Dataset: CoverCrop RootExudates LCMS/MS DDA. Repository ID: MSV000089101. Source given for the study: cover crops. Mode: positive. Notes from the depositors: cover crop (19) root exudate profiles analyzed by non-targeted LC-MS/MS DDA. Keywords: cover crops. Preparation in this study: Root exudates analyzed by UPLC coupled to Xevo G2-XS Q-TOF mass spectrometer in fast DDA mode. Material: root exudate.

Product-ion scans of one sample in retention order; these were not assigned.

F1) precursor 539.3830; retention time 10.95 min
89.0618 100
135.0487 33
164.9238 17
207.0652 30
217.1629 22
219.1224 20
221.1425 17
261.1611 28
275.0633 21
276.1451 22
276.2053 19
283.2027 32
327.2050 33
329.2340 19
355.2763 18
418.1855 31
423.1877 21
423.3138 17
428.3030 18
428.3474 55
443.3573 30
447.2955 24
479.3211 21
481.3665 19
485.1411 17
498.3811 21
512.6011 26
522.4521 19

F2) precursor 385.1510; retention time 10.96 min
73.0299 59
111.0804 28
121.0591 22
121.1034 28
136.0846 26
169.0952 29
172.0997 46
177.0769 22
182.0029 24
204.1082 26
212.9342 32
216.1482 68
221.1514 28
237.1469 22
245.2279 22
249.1206 23
251.1674 22
256.1547 27
259.1869 59
263.0780 48
272.1719 100
303.3073 22
310.1797 36
336.2859 22
339.0623 49
344.2376 23
345.1972 22
367.2632 71

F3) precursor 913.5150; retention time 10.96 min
340.9626 2
472.3578 2
550.4842 1
552.8382 2
585.6768 2
594.9670 3
637.1860 1
663.3516 3
692.3024 1
694.4828 2
738.9708 2
794.9302 1
800.0624 3
806.3002 3
871.3768 5
881.5302 2
894.5171 3
895.3757 1
896.8541 1
897.7205 2
909.8105 3
913.5074 100

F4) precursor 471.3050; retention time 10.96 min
90.0589 29
105.0685 23
142.9848 40
144.0768 35
151.1137 23
187.1082 23
189.0192 20
202.0988 22
217.1344 59
219.0952 20
221.2027 24
246.1701 37
249.9124 35
258.2369 26
274.0648 20
285.1905 22
286.1514 31
292.1771 41
297.0461 33
330.1404 20
330.7921 24
359.1083 21
387.2394 27
421.2498 25
431.2473 100
441.7618 41
455.0957 21
455.1161 21

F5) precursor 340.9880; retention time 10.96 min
86.0618 24
119.0883 34
164.9365 33
171.0902 28
178.0576 26
187.0119 39
189.0437 27
204.1265 25
205.1266 25
211.0291 25
221.1281 37
228.1081 27
229.0660 28
242.0987 43
257.2073 25
259.0738 27
259.1587 28
261.1551 36
266.0236 46
282.0472 80
284.0428 24
294.1434 37
301.0707 59
301.0815 26
301.2296 71
322.2644 61
324.1138 100
324.1675 27

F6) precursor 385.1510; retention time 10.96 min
99.0834 33
105.0405 35
107.0886 35
109.0610 35
109.0993 42
130.9968 32
139.0322 35
144.9526 37
156.1471 85
173.1359 35
187.0929 55
188.9907 35
238.2258 33
259.0924 35
263.2427 55
273.0637 32
273.0814 42
275.1797 43
289.0438 35
306.2289 33
328.9788 40
340.3167 37
344.0294 100
344.2480 40
344.2603 42
345.1866 33
345.2131 93
355.1394 40

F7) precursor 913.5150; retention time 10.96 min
171.0660 3
428.6755 2
461.2605 2
544.9464 4
613.3784 2
630.3421 2
697.4272 2
713.3277 2
726.8243 2
729.8971 3
734.3444 3
749.2192 3
764.5561 2
791.2892 3
803.4843 2
803.5559 4
808.3940 2
832.2370 3
870.4999 2
872.8772 2
882.3246 2
882.9473 3
890.5061 2
895.1001 5
896.4210 2
905.7048 2
911.5837 2
913.5139 100

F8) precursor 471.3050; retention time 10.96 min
84.0890 51
126.0892 43
183.1320 35
184.0709 41
191.9684 39
214.1398 39
237.1180 45
240.0549 35
262.1851 49
265.1909 35
267.2049 35
275.1110 69
289.1818 51
292.0522 37
326.2901 47
356.0975 39
371.2189 35
385.3178 90
387.2048 55
389.1853 39
390.2347 41
399.2448 43
407.2975 39
411.3571 100
412.1985 47
412.2502 35
430.2399 37
430.3282 47

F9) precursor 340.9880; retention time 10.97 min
95.0903 33
98.0909 16
103.0541 16
130.0784 16
135.0990 14
147.1151 18
150.1269 14
170.1083 18
182.1468 14
216.1758 20
219.1066 23
222.1199 15
255.1163 14
265.0233 14
269.1013 19
270.0606 19
281.0416 14
282.0538 21
283.0469 29
285.2097 19
300.1615 18
301.0790 100
314.2026 14
324.0983 26
324.1901 16
325.1536 14
326.6718 23
328.3650 14

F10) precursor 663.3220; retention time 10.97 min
663.3351 100
663.4648 14

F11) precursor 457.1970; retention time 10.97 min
81.0662 23
142.9349 79
142.9435 54
149.0963 20
164.1397 35
185.0293 20
193.1549 26
208.1264 20
218.1414 22
233.1722 21
255.3208 42
259.1605 29
292.1544 25
316.2960 20
319.2367 48
324.2222 21
337.2747 40
341.2681 23
375.1241 100
376.1711 53
383.2567 21
385.2135 57
397.2968 27
404.3499 21
416.2494 23
429.1492 34
439.3140 23
440.3424 21

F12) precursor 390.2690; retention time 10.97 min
71.0841 8
88.9697 5
95.0664 7
97.0606 8
107.9630 7
109.0993 8
112.1228 6
137.1325 7
148.9900 15
162.1288 10
167.0037 10
191.1276 6
192.1370 100
192.1471 29
193.1444 14
213.0692 7
221.8560 7
226.0209 10
245.2118 6
274.2173 76
275.2290 30
284.2624 6
290.2174 12
292.2258 39
300.2175 5
309.0499 6
373.2120 6
373.2957 8

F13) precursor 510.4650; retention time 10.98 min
107.0852 18
110.0976 11
139.0886 32
228.2269 19
249.1942 18
256.2615 100
256.2789 48
257.2706 13
257.2870 27
267.1491 16
281.2481 81
281.2622 14
291.1115 11
343.1637 18
346.7029 18
385.1697 22
385.1956 35
385.3914 11
389.2202 41
391.2204 27
406.2042 19
431.7136 21
443.3121 11
456.2341 23
471.2092 11
471.2764 25
481.2231 22
492.3012 12

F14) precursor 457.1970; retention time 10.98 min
112.1109 35
117.0885 52
134.1006 26
135.0807 63
135.1259 31
140.0796 36
142.9295 33
142.9357 25
145.1049 30
151.1159 27
161.0914 28
166.0417 32
179.1353 38
207.1005 27
232.0887 27
241.2727 31
277.2322 32
309.0253 54
315.1989 41
319.0443 36
360.3246 80
371.3976 32
375.3748 28
377.1848 27
403.1867 53
412.2386 43
416.2435 100
417.2728 52

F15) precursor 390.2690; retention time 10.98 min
71.0907 3
99.0833 5
111.1146 4
120.0870 7
122.9443 5
123.0131 3
130.9904 6
148.9906 12
165.1267 4
166.0572 4
167.0440 4
192.1382 100
193.1359 9
193.1459 9
210.1594 5
248.1710 4
265.1143 4
274.2144 46
274.2254 42
275.2248 15
290.2085 5
292.2223 4
292.2378 12
293.2378 14
319.2984 4
333.1440 6
334.2829 4
347.1865 4

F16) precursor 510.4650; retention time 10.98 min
87.0473 11
112.0313 10
121.0969 17
149.0195 15
160.9797 19
207.0159 18
228.2363 11
256.2640 100
257.2783 10
268.1533 10
273.1855 10
274.2844 16
281.2503 30
282.2633 40
283.1771 18
374.1938 13
385.1774 69
386.1804 11
389.2076 18
389.2299 47
422.7403 10
436.2696 10
449.9474 17
450.2855 13
468.2841 19
469.1834 14
471.2595 13
481.2865 11

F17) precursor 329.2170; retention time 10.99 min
111.1209 18
115.0134 11
116.0713 11
121.0664 10
121.0947 16
123.0750 8
130.0812 8
135.0865 29
143.0855 10
167.9929 22
176.9268 9
199.0413 8
203.0555 12
213.0408 10
230.1878 8
231.1955 9
233.0918 10
241.0524 18
256.1949 13
257.1652 9
260.2350 9
274.0377 100
275.1567 9
284.2382 8
289.1521 12
289.2795 16
312.1895 9
329.2167 22

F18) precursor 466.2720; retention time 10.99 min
224.9338 4
224.9476 3
384.1852 3
385.1795 100
385.8626 3
422.2294 6
422.2479 5

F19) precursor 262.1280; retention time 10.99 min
102.0486 25
105.0339 25
109.0660 30
109.1066 31
128.0586 27
128.0665 52
129.0689 26
130.0561 36
136.1127 30
143.0844 29
144.0918 30
154.0605 25
154.0680 61
155.0718 51
156.1020 29
157.8529 27
170.0941 100
170.1059 38
175.0072 36
175.0519 45
179.0877 35
193.1034 31
210.9941 30
229.1999 27
232.1142 32
246.1306 30
247.1251 25
248.1373 47

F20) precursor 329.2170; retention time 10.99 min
91.0538 21
105.0345 39
115.9708 39
117.0655 22
121.0630 19
121.1039 21
123.0780 28
145.1068 35
165.9747 31
166.9834 19
166.9991 33
167.0722 26
200.0448 19
203.1702 38
218.1527 19
219.0636 22
246.2272 47
247.1581 20
253.0515 26
268.2994 22
274.0330 81
274.0522 100
286.2489 19
289.2751 33
297.7535 30
302.1305 34
312.1835 21
312.2644 21

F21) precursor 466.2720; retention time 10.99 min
85.1109 2
89.0678 3
224.9506 2
385.1783 100
422.2250 4
422.2448 3
423.2316 3

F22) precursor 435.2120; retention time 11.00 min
114.0926 2
122.0312 2
141.0688 2
145.1020 2
174.9913 2
198.9845 3
219.1681 2
239.0861 3
245.1878 2
265.1556 2
266.2126 7
299.0966 3
307.1902 2
311.1865 3
312.1454 6
328.2353 3
333.2462 2
354.3878 4
355.2815 100
355.2988 22
356.2837 22
360.2235 3
389.2260 3
394.2136 2
395.0972 2
395.2545 3
400.3124 3
407.2446 9

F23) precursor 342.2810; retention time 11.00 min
107.0469 12
109.0973 12
119.0828 12
131.0882 14
137.0643 33
139.0005 13
147.1084 24
147.1147 12
156.1497 51
159.1470 12
161.1077 12
165.0507 24
180.1125 16
189.8956 14
202.0678 21
202.1300 17
203.1240 27
205.0158 27
214.1139 19
237.1168 26
240.0993 12
255.0852 13
301.0754 100
301.0942 22
302.0734 14
324.2880 13
326.1273 14
342.2853 26

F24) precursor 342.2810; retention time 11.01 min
69.0680 34
100.0358 25
109.0281 27
148.1136 25
157.0943 25
158.1152 97
176.1054 34
177.0932 34
178.0630 26
182.0695 31
200.0664 33
211.0618 31
225.1015 26
225.1597 39
226.2152 26
226.2265 41
227.2201 51
243.1114 35
285.2227 31
299.1697 26
301.0752 100
301.0947 90
301.2104 29
301.2744 44
324.2960 58
326.1994 50
326.2144 33
342.2816 54

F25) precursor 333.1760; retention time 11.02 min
105.0667 100
106.0445 78
112.1126 62
112.9615 59
123.0591 49
133.0619 78
133.0894 97
152.1248 49
153.0292 54
153.0683 49
157.0717 70
161.0661 62
167.0937 92
173.1328 54
175.0549 95
177.0819 81
182.1042 54
185.1356 51
215.0325 68
226.0009 51
249.1291 49
252.8643 57
259.1533 54
262.1638 68
263.1761 65
273.1653 57
276.1815 54
292.1956 51

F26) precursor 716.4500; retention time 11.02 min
87.0494 8
133.0987 8
155.0219 8
169.1172 6
197.2321 10
221.1405 7
232.1070 8
265.1669 8
269.2357 6
397.0883 6
416.1791 7
505.3777 10
542.1353 6
549.2782 6
566.3633 11
580.2461 6
592.2319 6
607.2081 8
612.5023 6
617.3930 7
624.1652 7
646.8354 6
658.0914 7
668.4225 7
675.3517 7
680.4067 12
708.4399 6
716.4460 100

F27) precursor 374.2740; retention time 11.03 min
73.0448 17
73.0494 18
74.0504 5
109.1028 12
138.0882 7
178.0841 5
184.0680 7
250.1416 5
251.0013 5
251.9756 5
262.2112 6
266.9979 41
267.0090 10
267.9991 100
268.9783 12
268.9967 78
269.0178 11
269.1917 6
293.2998 6
304.1362 6
313.9039 6
323.2032 6
333.1367 7
334.1726 14
340.0305 10
356.0721 20
357.0818 22
374.2689 9

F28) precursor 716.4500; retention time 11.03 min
71.0910 3
118.0484 3
118.0917 4
258.0352 3
321.1759 3
340.2531 3
357.2043 5
379.8564 4
385.1764 3
389.2748 3
421.2090 2
437.2604 4
449.2861 3
457.1494 2
540.3654 3
544.2616 3
577.0704 4
584.4158 3
595.2418 4
595.4612 3
617.4627 2
638.8130 3
668.4207 3
673.6135 2
677.2932 3
689.4651 2
698.4595 4
716.4581 100

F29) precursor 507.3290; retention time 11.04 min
81.0707 8
107.0801 7
133.0743 7
224.9432 53
224.9537 27
225.9499 9
242.1022 13
251.1589 10
317.1176 8
335.2632 8
371.2089 8
379.1458 12
379.1677 11
387.2350 15
422.2264 100
422.2469 30
423.2241 10
423.2537 17
426.1595 20
457.2779 20
466.2160 45
466.2305 40
466.2463 10
467.2136 12
467.2313 29
467.2487 8
473.9083 12
507.3270 24

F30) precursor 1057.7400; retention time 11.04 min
459.2379 50
662.2639 55
682.0695 89
757.9122 48
809.9641 41
819.5847 66
821.7106 41
885.2899 45
889.5072 68
894.4893 45
914.4572 48
928.5850 48
934.8456 45
946.4030 75
951.5720 66
956.4250 41
960.4800 68
963.3878 43
964.4783 86
970.7595 61
985.5353 100
1010.6013 41
1025.9414 50

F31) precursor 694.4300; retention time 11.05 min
115.0798 57
120.9856 80
137.0463 60
280.8495 52
293.1765 60
336.0470 52
381.3434 100
385.1704 50
385.2169 50
389.3851 50
404.1163 65
409.2412 87
413.2701 57
439.1505 80
462.2321 65
491.3351 50
512.2949 55
513.8203 60
572.0734 50
572.9748 95
609.3563 85
632.3577 50
633.2839 50
636.2679 50
638.2786 91
653.3168 50
677.4160 95
680.4676 62

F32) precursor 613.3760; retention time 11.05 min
89.0579 8
99.1154 4
123.0828 6
133.0802 10
133.0891 23
133.0951 6
134.0895 6
177.1166 7
221.1494 14
222.0947 4
254.2451 5
259.1362 5
265.1688 5
327.2110 5
384.2446 4
385.1862 15
415.2566 10
432.2595 8
487.2656 8
496.7931 10
498.8167 5
538.0691 5
545.3004 5
556.7313 7
587.9271 6
597.4409 7
597.4647 6
613.3831 100

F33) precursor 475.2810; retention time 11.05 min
59.0491 32
118.1041 59
145.0611 41
150.0881 46
175.1329 32
214.1565 41
222.1908 59
225.0883 32
270.1727 41
293.2143 40
303.2509 33
310.2394 36
331.1630 71
351.8322 41
370.0878 38
374.1756 32
393.1245 33
393.2713 38
403.2410 36
416.2395 43
433.9743 33
435.2411 32
435.3119 40
445.2553 32
447.2732 33
457.3287 100
457.3456 38
458.3397 41

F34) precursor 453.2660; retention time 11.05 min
87.0413 26
95.0835 38
102.0644 28
147.0846 26
149.0171 26
168.0392 24
173.1352 55
185.0298 24
189.0076 53
195.0845 27
207.0623 24
242.8642 27
244.9978 27
247.0596 28
258.1936 28
278.1130 26
280.0609 26
313.2857 100
341.2760 28
354.3097 26
371.1764 79
385.1771 77
395.2417 26
407.3034 28
409.2060 31
413.2870 41
413.3033 79
425.2299 27

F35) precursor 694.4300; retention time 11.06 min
101.0587 35
218.0726 46
238.2425 29
366.9102 36
377.2305 59
394.0498 33
424.9601 30
451.2207 32
466.4468 30
488.1974 59
522.4019 38
563.3645 30
570.9778 100
571.9666 30
573.0787 32
607.3994 35
613.2086 52
615.3309 39
624.1826 57
632.2787 52
639.3963 52
648.3854 93
654.2646 30
654.2953 54
658.4194 30
674.7148 33
680.1735 30
689.6636 35

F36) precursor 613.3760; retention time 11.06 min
89.0609 21
133.0856 41
157.1057 12
177.1126 32
210.1488 10
218.1200 12
239.1498 7
243.9489 7
265.1738 19
267.1057 6
271.2718 13
271.2816 8
373.2522 7
385.1117 7
385.1739 24
393.7493 7
415.2580 32
419.2946 10
424.2936 7
432.2741 7
485.3348 11
528.4216 7
569.3893 7
582.8799 7
584.4068 12
598.3641 9
605.3513 7
613.3793 100

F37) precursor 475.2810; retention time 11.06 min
89.0585 44
101.0951 35
117.0974 57
176.0101 33
202.1642 33
220.0712 38
220.2058 33
222.1429 40
250.1712 49
266.9116 39
290.1525 32
317.2138 56
334.1506 40
342.2071 36
354.1848 39
361.1757 36
370.9572 42
384.1304 31
392.9857 33
413.3050 35
417.1327 31
429.2112 56
434.1633 33
435.2289 47
435.2446 46
439.2701 33
441.2279 39
457.3268 100

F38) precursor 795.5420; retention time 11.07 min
133.1057 1
140.0634 1
150.1313 2
351.2392 1
374.2666 1
389.9132 1
425.4017 1
514.1443 2
519.8214 2
521.6084 1
529.1917 1
533.3512 1
546.3094 1
569.8405 1
611.3041 1
617.3017 1
625.8200 1
668.2625 1
676.7164 1
706.6680 1
730.9245 1
732.4616 2
741.4130 1
766.5349 1
767.4877 1
777.4011 1
778.9589 1
795.5432 100

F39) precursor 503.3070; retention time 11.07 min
100.1116 18
109.0693 21
112.1126 18
135.0721 18
152.1046 13
175.0674 16
195.1456 16
197.1159 13
266.3169 17
304.2451 20
317.1693 13
331.8566 15
342.1885 29
365.6705 20
367.0088 17
380.1725 25
381.1669 63
385.1858 18
398.1943 26
402.3540 15
440.2174 14
458.3105 34
460.1783 29
460.1943 29
467.3015 13
467.3270 18
495.6744 15
503.3050 100

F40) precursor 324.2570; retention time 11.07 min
100.0421 53
101.0417 28
107.0847 30
109.0980 46
111.1231 28
112.0480 30
127.0188 42
137.0540 28
137.1410 60
141.0693 29
148.0833 32
171.1208 33
197.8977 33
199.1418 30
205.1185 35
214.1555 34
224.0632 29
228.0690 52
238.0449 99
242.2875 29
254.1506 30
278.2406 29
281.1938 51
282.8230 32
283.2662 100
284.1050 76
297.2448 35
309.1984 56

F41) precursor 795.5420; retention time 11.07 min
149.0647 1
208.1743 4
296.2671 2
398.2539 1
466.2179 1
518.2703 1
556.1375 1
588.1487 1
597.1993 1
598.1917 1
603.3586 1
603.3755 1
613.3065 1
631.5663 2
639.1896 2
653.2617 3
658.4284 2
679.1412 1
711.2213 2
721.4773 1
754.0815 2
756.2924 3
761.4833 2
768.4752 2
771.4627 3
791.1118 1
793.6702 2
795.5442 100

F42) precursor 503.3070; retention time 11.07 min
108.0869 6
109.1057 7
112.1115 5
115.0781 6
177.1069 5
193.0214 6
245.0802 5
251.0547 6
262.1875 5
274.1172 6
289.0764 5
290.2126 5
318.2609 5
324.3336 5
331.1998 5
345.2023 6
365.1461 5
375.0252 5
376.1523 7
380.1568 16
380.1731 7
380.1920 6
381.1537 8
401.2776 5
404.2758 12
421.4112 11
460.1976 8
503.3097 100

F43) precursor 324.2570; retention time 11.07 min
71.0767 18
71.0893 15
85.0294 16
91.0577 16
95.0828 32
95.0884 18
96.0928 34
100.0387 100
128.0644 20
135.0549 37
150.1000 16
157.0008 15
169.0808 26
185.1105 24
200.1076 18
223.1533 16
240.1353 40
240.1744 18
242.1873 18
243.1505 34
264.2786 21
282.2368 22
283.1458 18
285.1106 17
289.1957 15
296.2445 17
306.2308 18
309.1736 17

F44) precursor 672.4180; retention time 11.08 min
89.0574 35
117.0841 17
120.0131 19
137.1366 32
141.1721 26
147.0985 33
194.9428 26
249.1720 20
282.0736 17
312.9964 21
366.2167 20
374.2064 18
391.2849 20
395.0750 20
416.4495 18
426.0654 22
468.2562 46
492.2141 20
531.3348 17
601.2106 18
627.1797 23
631.3523 24
631.7215 100
646.2132 54
650.3851 29
651.0725 28
659.7621 22
660.3275 19

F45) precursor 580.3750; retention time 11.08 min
101.0619 15
141.0977 16
177.1216 39
184.0575 14
207.1418 15
273.1564 18
301.2404 18
306.1753 15
335.2532 14
339.2075 18
347.1819 24
373.2758 28
386.0501 17
430.4588 25
438.1968 24
457.7366 18
460.8864 17
480.3146 15
498.9220 17
520.3440 20
536.3013 15
545.3122 16
545.3423 15
553.3073 17
557.8378 17
559.8223 18
563.3736 15
580.3751 100

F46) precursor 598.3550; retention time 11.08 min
85.1045 46
100.1101 42
117.0870 38
155.0459 35
165.0980 31
255.2362 38
262.2024 42
318.2827 100
332.1028 37
355.2662 35
426.1486 35
427.7453 31
458.1669 39
465.2332 34
488.1228 31
494.1303 35
496.4036 31
496.8619 49
519.7681 76
542.4026 37
557.1799 32
562.3668 34
563.8574 51
568.2158 44
569.0546 35
580.4326 76
587.4693 46
591.3764 34

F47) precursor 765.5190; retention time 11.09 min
106.9530 4
139.0748 4
161.1186 4
174.1574 7
201.1315 7
224.1394 4
394.2601 4
399.2263 3
414.1075 4
416.7557 4
478.2366 4
488.2251 6
494.7369 4
497.3766 6
500.1150 5
604.3097 4
652.3550 4
680.9534 4
683.2765 4
685.3972 4
688.1685 5
707.3335 6
707.3583 15
707.3854 4
708.3654 8
709.3567 4
709.3902 8
765.5141 100

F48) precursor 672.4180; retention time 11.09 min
85.1015 38
117.0885 29
121.0906 35
125.0789 55
133.0904 77
186.1898 57
217.1368 41
243.2522 54
274.1861 36
279.0480 32
311.8643 43
353.2066 29
355.2472 68
358.0706 32
489.2069 43
489.3206 35
501.2784 100
505.2766 42
517.3275 33
523.7452 41
549.9818 35
567.3862 33
574.1720 33
590.9672 33
628.2742 33
632.1180 36
658.4963 30
666.0768 42

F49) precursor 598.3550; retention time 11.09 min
67.0562 59
105.0729 36
117.0893 33
127.0490 100
133.0906 60
147.0727 49
188.0948 46
191.1867 53
200.8685 40
217.2073 63
231.1627 34
261.1968 54
279.2347 51
297.1992 36
301.1578 61
318.2782 83
321.1703 37
352.7177 89
459.3118 74
465.2848 40
471.2917 81
505.4084 40
509.3160 34
541.2148 36
561.3595 36
578.3174 61
581.4238 40
585.6998 66

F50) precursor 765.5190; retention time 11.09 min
145.1258 19
203.1622 14
252.1623 21
253.8248 18
266.1535 15
419.7648 16
488.2153 17
489.2201 19
489.2459 15
507.9824 21
549.2527 19
576.4358 33
607.2582 19
621.8134 21
624.4512 18
635.9720 17
642.1015 25
657.3550 17
687.5460 16
695.0453 19
707.3617 100
707.3914 16
709.3615 30
725.3489 18
725.4410 20
728.3557 24
739.1132 25
748.2670 34

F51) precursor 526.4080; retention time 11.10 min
89.0602 42
89.0673 53
127.1532 18
133.0837 100
145.1337 13
178.1231 15
179.0839 17
183.1875 17
183.2091 19
239.1491 14
283.1714 17
293.1757 13
297.1320 14
304.2110 24
318.2714 22
327.2006 17
327.2132 23
334.2653 35
335.2715 34
337.2719 22
383.2404 14
409.3468 13
417.2379 15
441.3220 16
442.1767 14
444.2578 13
459.3268 19
517.3245 33
